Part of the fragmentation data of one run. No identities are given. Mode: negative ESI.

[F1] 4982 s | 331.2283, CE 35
313.2631 100

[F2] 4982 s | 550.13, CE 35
454.1838 100
219.7998 62
514.3193 42
476.2695 19
505.5102 18
532.2313 17
201.8469 10
535.2864 9
531.0848 8
482.1060 7
330.1003 7
218.0672 6
493.2833 6
506.3553 5
478.1273 3
353.0785 3
393.2797 3

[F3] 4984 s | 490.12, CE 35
454.1878 100
471.6715 3

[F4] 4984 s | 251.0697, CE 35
214.9787 100
207.0711 64
233.2507 50
231.9881 44
195.1328 39
222.9435 28
160.9546 22
179.0126 21
183.1395 19
192.8971 14
184.9291 11
151.0982 7
177.0672 7
139.9879 6
235.1723 5
151.8535 4
222.1704 4
170.8010 4
169.1283 3
189.1769 3

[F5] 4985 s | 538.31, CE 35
478.4377 100
502.0368 71
500.0697 25
402.3603 6
446.6608 6
450.2035 6
446.0062 5
482.1420 4
484.2669 4
397.1761 4
461.7529 4

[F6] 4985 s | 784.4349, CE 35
454.1855 100
748.4924 25
737.9122 7
394.0447 4
439.2170 4

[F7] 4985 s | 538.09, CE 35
478.4118 100
502.1265 46
500.0923 24
491.7738 9
521.2314 7
245.9461 5
281.8456 4
475.4251 4
324.0977 4
274.1151 4
484.0751 4
446.1027 4
436.2150 3
494.1573 3

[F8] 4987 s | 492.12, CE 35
456.1989 100
454.1843 43
455.2670 19
445.3283 7
475.0125 6
446.4684 3

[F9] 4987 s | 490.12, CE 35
454.2076 100

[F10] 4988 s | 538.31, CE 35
478.4494 100
502.1262 32
500.0067 12
450.1271 6
521.2264 5
492.1310 4
520.0986 4
446.4060 3

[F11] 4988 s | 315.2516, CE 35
297.2902 100
279.2579 9
271.0842 6
171.1248 6
298.3037 4

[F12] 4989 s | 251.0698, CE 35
214.9642 100
223.1811 65
233.0443 44
209.2422 30
160.8068 26
177.0441 22
215.8217 22
204.8309 18
137.9259 15
182.9179 14
149.0671 12
141.1230 12
120.9083 11
179.0549 11
82.9376 10
236.2526 10
219.2016 7
169.1149 5
97.0964 5
127.1343 5
231.9310 4
222.0505 4

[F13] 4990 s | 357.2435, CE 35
339.2337 100
341.2570 14
323.2283 7
285.2927 4

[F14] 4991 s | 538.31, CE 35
478.3238 100
502.1048 32
499.8807 21
520.5914 12
484.2544 5
260.0410 3
253.2834 3

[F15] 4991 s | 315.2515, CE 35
297.3007 100
279.2510 13
271.1537 7
171.0628 7
253.2221 6
295.3645 6

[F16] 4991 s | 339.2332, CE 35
321.2324 100
183.0776 17
323.2481 13
295.1880 6
311.3425 3

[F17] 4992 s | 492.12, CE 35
456.2681 100
454.2364 41
455.1903 23
474.4168 4

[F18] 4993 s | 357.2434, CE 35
339.3362 100
323.3492 9
341.3722 9
285.3434 4

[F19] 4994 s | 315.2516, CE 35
297.2702 100
279.2390 10
295.2672 8
171.1545 8
253.2835 8
155.0764 5
298.2348 4

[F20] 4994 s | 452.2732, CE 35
255.2346 100
414.2334 3

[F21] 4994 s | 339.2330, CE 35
321.2972 100
182.9452 31
323.3322 21
302.9222 4
184.0002 4

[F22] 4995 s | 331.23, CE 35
313.2812 100

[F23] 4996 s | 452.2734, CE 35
255.2505 100

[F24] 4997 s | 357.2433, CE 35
339.2857 100
323.2903 13
341.3003 12
299.2815 5
285.3453 4
311.2491 3

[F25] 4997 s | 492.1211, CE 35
456.2317 100
454.2858 52
455.1841 17
445.3510 4
473.2210 3

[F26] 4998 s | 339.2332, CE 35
321.2954 100
183.0353 26
323.3357 19
295.2953 5

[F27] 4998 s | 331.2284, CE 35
313.2718 100
315.2985 4

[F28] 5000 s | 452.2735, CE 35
255.2314 100

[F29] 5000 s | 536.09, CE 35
500.0349 100
498.2182 20
434.1724 16
419.8887 15
499.2331 13
373.3422 13
446.0969 11
490.2598 11
470.3284 9
359.0220 9
518.4255 8
483.2139 8
244.0003 7
467.4663 7
356.1201 7
408.3995 7
491.1642 7
331.3523 6
321.9778 5
441.1603 5
286.0278 5
472.5510 5

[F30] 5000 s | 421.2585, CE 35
403.3270 100
357.3076 53
374.6740 38
339.2876 37
384.4251 14
385.9112 13
377.0361 12
243.0098 9
385.3001 7
379.1458 6
388.4235 6
375.4121 6
327.3488 5
394.2349 5
362.2426 4
377.7960 4

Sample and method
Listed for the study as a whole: food metagenome, blank sample
Acquired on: LTQ-FT (Thermo Fisher Scientific)
Sample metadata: food: Liquid milk; organism: food metagenome
Title: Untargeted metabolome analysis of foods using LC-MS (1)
